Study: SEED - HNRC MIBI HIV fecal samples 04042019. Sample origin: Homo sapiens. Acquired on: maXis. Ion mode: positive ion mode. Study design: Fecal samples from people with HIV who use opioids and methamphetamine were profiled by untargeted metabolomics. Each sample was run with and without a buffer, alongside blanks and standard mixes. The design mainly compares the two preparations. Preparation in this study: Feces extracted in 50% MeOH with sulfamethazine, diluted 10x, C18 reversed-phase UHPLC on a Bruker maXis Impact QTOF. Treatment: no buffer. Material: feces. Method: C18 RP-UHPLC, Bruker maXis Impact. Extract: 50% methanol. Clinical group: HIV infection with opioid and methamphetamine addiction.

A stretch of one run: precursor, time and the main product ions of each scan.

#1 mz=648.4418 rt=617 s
m/z (Th),Abundance
117.0895,2
132.9831,3
158.9628,3
184.8867,3
216.9197,4
218.9205,2
226.9501,2
648.4399,100

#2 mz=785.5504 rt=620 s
m/z (Th),Abundance
80.9471,7
187.0364,16
216.9203,11
226.9488,7
284.8142,7
352.7966,5
486.2588,10
783.1857,18
785.5495,100

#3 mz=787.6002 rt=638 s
m/z (Th),Abundance
187.0353,100
188.0409,12
205.0443,5
218.9205,5
226.9498,10
623.5455,6
624.5609,4
787.5974,31

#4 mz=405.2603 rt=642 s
m/z (Th),Abundance
184.8861,5
405.2604,100

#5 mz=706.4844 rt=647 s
m/z (Th),Abundance
90.9748,5
158.9630,14
200.9523,11
216.9224,18
226.9536,14
706.4830,100

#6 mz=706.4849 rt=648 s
m/z (Th),Abundance
158.9629,5
200.9526,7
216.9233,9
226.9505,4
706.4827,100

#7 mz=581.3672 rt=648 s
m/z (Th),Abundance
80.9478,6
90.9757,11
158.9604,5
184.8875,8
216.9215,10
218.9189,5
581.3652,100

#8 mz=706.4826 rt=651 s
m/z (Th),Abundance
80.9455,1
90.9756,1
132.9884,1
135.0005,1
200.9512,2
216.9188,3
218.9137,1
226.9503,3
336.9248,1
525.8515,1
706.4831,100

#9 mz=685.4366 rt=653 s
m/z (Th),Abundance
685.4361,100

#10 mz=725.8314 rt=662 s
m/z (Th),Abundance
90.9752,4
158.9645,11
216.9216,15
226.9501,22
685.4352,59
686.4421,27
687.4446,6
706.1395,3
724.2448,4
725.8281,100

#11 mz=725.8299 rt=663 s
m/z (Th),Abundance
80.9494,2
90.9760,3
158.9610,3
216.9220,7
218.9207,4
226.9508,10
685.4371,41
686.4385,12
687.4452,3
725.8290,100

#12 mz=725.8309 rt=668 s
m/z (Th),Abundance
158.9637,3
186.1223,1
216.9229,4
218.9185,1
226.9520,5
685.4355,12
686.4421,7
687.4316,1
725.8314,100

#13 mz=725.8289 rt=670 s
m/z (Th),Abundance
158.9651,3
216.9238,3
218.9208,1
226.9516,9
388.8551,2
665.5419,1
685.4382,17
686.4396,7
687.4464,2
725.8303,100

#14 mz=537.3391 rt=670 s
m/z (Th),Abundance
82.9457,4
175.0332,4
216.9222,8
282.2780,21
299.3049,5
499.2690,7
535.3306,7
537.3387,100

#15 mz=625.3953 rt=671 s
m/z (Th),Abundance
226.9511,5
540.0046,9
622.0291,100
623.0316,23
625.3904,20

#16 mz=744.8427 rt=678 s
m/z (Th),Abundance
158.9611,6
200.9483,3
216.9216,5
226.9477,9
227.9536,3
563.3756,2
744.8448,100

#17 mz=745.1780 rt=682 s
m/z (Th),Abundance
90.9776,1
216.9203,2
559.5201,2
745.1777,100

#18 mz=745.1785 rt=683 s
m/z (Th),Abundance
158.9606,1
226.9559,2
559.5196,3
560.5209,2
745.1761,100

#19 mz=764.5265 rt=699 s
m/z (Th),Abundance
90.9747,2
101.0724,2
158.9622,2
216.9220,2
226.9496,11
461.0089,2
496.8409,2
764.5264,100

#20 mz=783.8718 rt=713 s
m/z (Th),Abundance
187.0351,5
226.9520,16
782.1896,9
783.8757,100

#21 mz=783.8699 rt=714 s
m/z (Th),Abundance
90.9763,4
187.0327,7
226.9503,13
380.2508,3
653.5397,4
782.2034,4
783.8738,100

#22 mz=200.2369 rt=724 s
m/z (Th),Abundance
91.0548,9
116.1430,39
164.0392,8
169.0757,5
170.0849,8
188.0389,13
200.2377,100
